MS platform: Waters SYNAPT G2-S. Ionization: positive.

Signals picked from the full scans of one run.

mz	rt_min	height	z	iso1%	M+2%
447.089	3.15	8.0e2	-	-	-
271.059	3.15	6.5e2	-	-	-
751.231	3.16	5.7e2	-	-	-
195.112	3.18	8.5e2	-	-	-
116.106	3.20	5.3e2	-	-	-
760.217	3.33	6.5e2	-	-	-
833.237	3.35	5.1e2	-	-	-
182.190	3.38	1.5e3	-	-	-
751.227	3.45	6.0e2	-	-	-
760.217	3.47	6.4e2	-	-	-
158.117	3.53	7.5e4	1	8	-
180.099	3.53	1.7e3	-	-	-
110.059	3.53	1.1e3	-	-	-
196.073	3.53	8.3e2	-	-	-
759.218	3.65	7.6e2	-	-	-
111.091	3.65	5.4e2	-	-	-
176.163	3.67	5.1e2	-	-	-
126.091	3.70	2.0e3	-	-	-
132.101	3.72	8.2e2	-	-	-
150.077	3.75	8.5e2	-	-	-
144.101	3.77	2.0e5	1	6	-
166.083	3.77	6.2e3	1	2	-
182.057	3.77	4.3e3	1	8	-
282.118	3.77	8.8e2	-	-	-
832.236	3.77	6.3e2	-	-	-
156.042	3.81	1.7e3	-	-	-
140.068	3.81	1.2e3	-	-	-
118.086	3.83	1.9e4	1	5	-
137.071	3.83	5.4e3	-	-	-
431.095	3.88	3.2e3	-	-	-
255.064	3.88	2.0e3	-	-	-
760.216	3.88	5.4e2	-	-	-
111.092	3.92	5.2e2	-	-	-
179.004	3.95	5.1e2	-	-	-
140.070	3.97	3.3e3	-	-	-
268.300	3.97	5.3e2	-	-	-
132.101	3.99	1.7e3	-	-	-
111.091	4.04	5.1e2	-	-	-
124.024	4.08	8.1e2	-	-	-
751.229	4.14	9.6e2	-	-	-
759.220	4.15	6.3e2	-	-	-
515.534	4.17	6.1e2	1	20	-
138.055	4.19	4.8e4	1	6	-
176.010	4.19	9.3e2	-	-	-
297.144	4.20	5.7e2	-	-	-
256.964	4.22	9.7e2	-	-	-
685.202	4.22	6.0e2	-	-	-
375.212	4.27	8.0e2	1	16	-
780.153	4.27	5.6e2	-	-	-
429.239	4.27	5.5e2	-	-	-
731.133	4.29	1.1e3	1	40	15
394.902	4.29	7.2e2	-	-	-
278.951	4.29	7.0e2	-	-	-
136.940	4.31	2.5e4	-	-	-
234.916	4.31	1.9e4	-	-	-
176.875	4.31	1.5e4	-	-	-
332.893	4.31	1.4e4	-	-	-
236.915	4.31	4.1e3	-	-	-
392.905	4.31	4.1e3	-	-	-
138.938	4.31	3.2e3	-	-	-
178.873	4.31	2.6e3	-	-	-
316.919	4.31	2.4e3	-	-	-
218.943	4.31	1.7e3	-	-	-
294.928	4.31	1.7e3	-	-	-
374.827	4.31	5.3e2	-	-	-
376.929	4.34	9.4e2	-	-	-
160.901	4.35	6.6e2	-	-	-
124.086	4.39	8.6e2	-	-	-
229.154	4.40	1.3e3	-	-	-
122.071	4.40	6.2e2	-	-	-
144.047	4.40	5.1e2	-	-	-
182.190	4.42	9.5e2	-	-	-
758.218	4.44	1.0e3	-	-	-
751.229	4.46	5.8e2	-	-	-
138.054	4.46	5.4e2	-	-	-
174.112	4.47	1.4e3	-	-	-
160.096	4.51	5.8e3	1	8	-
834.232	4.51	6.2e2	-	-	-
140.001	4.54	1.1e3	-	-	-
297.144	4.54	8.3e2	1	19	-
486.504	4.54	5.5e2	-	-	-
256.964	4.56	1.1e3	-	-	-
132.102	4.56	5.8e2	-	-	-
760.218	4.58	5.5e2	-	-	-
204.122	4.66	5.0e3	1	9	-
145.049	4.66	6.2e2	-	-	-
710.202	4.66	5.2e2	-	-	-
684.200	4.69	8.5e2	-	-	-
124.024	4.71	8.2e2	-	-	-
759.227	4.71	6.2e2	-	-	-
486.505	4.72	5.7e2	-	-	-
126.022	4.74	4.0e3	-	-	-
163.969	4.74	8.3e2	-	-	-
174.124	4.87	2.1e3	-	-	-
344.983	4.89	6.1e3	-	-	-
262.981	4.89	3.2e3	1	12	-
508.989	4.89	2.0e3	-	-	-
202.969	4.89	1.4e3	-	-	-
149.018	4.89	1.1e3	-	-	-
426.985	4.89	9.9e2	-	-	-
